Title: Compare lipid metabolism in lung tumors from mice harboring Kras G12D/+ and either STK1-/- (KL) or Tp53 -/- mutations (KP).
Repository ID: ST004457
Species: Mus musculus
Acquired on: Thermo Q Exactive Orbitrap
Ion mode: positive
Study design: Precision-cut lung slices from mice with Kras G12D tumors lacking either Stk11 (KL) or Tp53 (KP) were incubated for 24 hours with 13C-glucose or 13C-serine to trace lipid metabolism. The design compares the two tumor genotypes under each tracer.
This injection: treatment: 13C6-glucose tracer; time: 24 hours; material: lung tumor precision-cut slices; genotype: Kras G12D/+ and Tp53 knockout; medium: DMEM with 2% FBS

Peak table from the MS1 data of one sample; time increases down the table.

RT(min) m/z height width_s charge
10.08 510.452 4.2e6 7 1
10.08 657.235 3.7e6 6 1
10.08 862.625 2.2e6 7 1
10.08 1540.835 1.1e6 6 1
10.08 1518.853 9.1e5 5 1
10.08 711.647 8.6e5 4 1
10.09 1065.705 7.9e5 6 1
10.12 580.433 1.2e6 6 1
10.17 1356.800 8.1e5 6 1
10.17 694.502 7.9e5 5 1
10.17 1378.782 7.6e5 5 1
10.18 953.551 7.2e5 5 1
10.19 749.543 4.0e6 5 1
10.19 812.528 1.0e6 10 1
10.19 915.684 6.3e5 55 1
10.19 772.548 2.8e6 8 1
10.21 606.449 3.7e6 5 1
10.21 899.710 2.5e6 85 -
10.21 609.459 1.1e6 5 1
10.21 1169.716 1.0e6 5 1
10.21 936.776 7.2e5 12 -
10.22 822.548 8.7e5 10 1
10.23 774.565 1.1e6 17 1
10.23 551.468 6.8e5 6 1
10.24 1156.739 1.0e6 5 1
10.24 1153.720 9.2e5 5 1
10.25 646.540 1.2e6 5 1
10.25 651.495 8.8e5 5 1
10.26 564.402 9.2e5 6 1
10.31 800.532 1.0e6 5 1
10.32 547.472 1.4e6 11 1
10.33 884.543 7.0e6 5 1
10.33 849.506 6.1e6 6 1
10.33 890.563 3.5e6 5 1
10.33 867.517 3.2e6 5 1
10.33 889.499 2.8e6 6 1
10.33 895.518 1.3e6 5 1
10.33 837.515 9.2e5 5 1
10.33 817.559 6.6e5 5 1
10.33 831.495 2.1e6 5 1
10.33 873.537 1.2e6 5 -
10.33 852.515 9.7e5 6 1
10.34 855.526 2.3e6 5 1
10.35 536.467 2.0e6 6 1
10.35 866.563 1.0e6 5 1
10.35 810.574 7.6e5 6 1
10.36 825.506 3.1e6 5 1
10.36 860.544 2.8e6 5 1
10.36 843.518 1.4e6 5 1
10.36 653.485 1.3e6 6 1
10.36 650.475 1.3e6 6 1
10.36 775.557 1.1e6 6 1
10.36 831.526 1.0e6 5 1
10.36 590.481 9.8e5 5 1
10.36 755.517 9.6e5 6 1
10.36 807.496 9.1e5 5 1
10.36 758.600 8.8e5 5 1
10.37 772.548 6.0e6 6 1
10.37 752.507 5.2e6 6 1
10.37 786.574 2.2e6 6 1
10.37 865.499 1.2e6 5 1
10.37 585.240 1.0e6 5 1
10.37 850.542 8.7e5 6 1
10.38 836.544 4.3e6 6 1
10.38 819.517 2.6e6 5 1
10.38 841.499 2.3e6 6 1
10.38 842.563 1.5e6 5 1
10.38 825.536 8.6e5 5 1
10.38 600.497 7.7e5 11 1
10.39 801.506 5.5e6 5 1
10.39 846.745 2.4e6 83 -
10.39 783.496 2.0e6 5 1
10.39 807.526 1.9e6 5 1
10.39 804.516 7.2e5 5 1
10.39 789.516 7.0e5 5 1
10.40 847.518 7.9e5 5 1
10.40 547.519 2.6e6 5 1
10.40 777.506 1.6e6 7 1
10.41 992.739 1.0e6 8 1
10.42 776.580 1.4e6 8 1
10.42 754.512 8.2e5 11 -
10.42 735.496 7.4e5 5 1
10.42 771.517 6.4e5 6 -
10.43 729.543 1.7e6 5 1
10.43 793.499 6.9e5 6 1
10.44 540.503 5.7e6 5 1
10.44 621.376 1.2e6 5 1
10.44 712.517 1.0e6 5 1
10.45 725.512 1.5e6 10 1
10.45 734.499 1.0e6 5 -
10.45 936.776 6.3e5 37 -
10.46 970.781 3.3e6 41 -
10.46 632.465 3.0e6 6 1
10.46 673.528 1.9e6 7 1
10.46 934.640 1.2e6 5 1
10.46 635.475 1.1e6 6 1
10.46 597.488 2.7e6 6 1
10.46 745.501 1.4e6 6 1
10.46 874.544 1.3e6 6 1
10.46 857.517 9.8e5 6 1
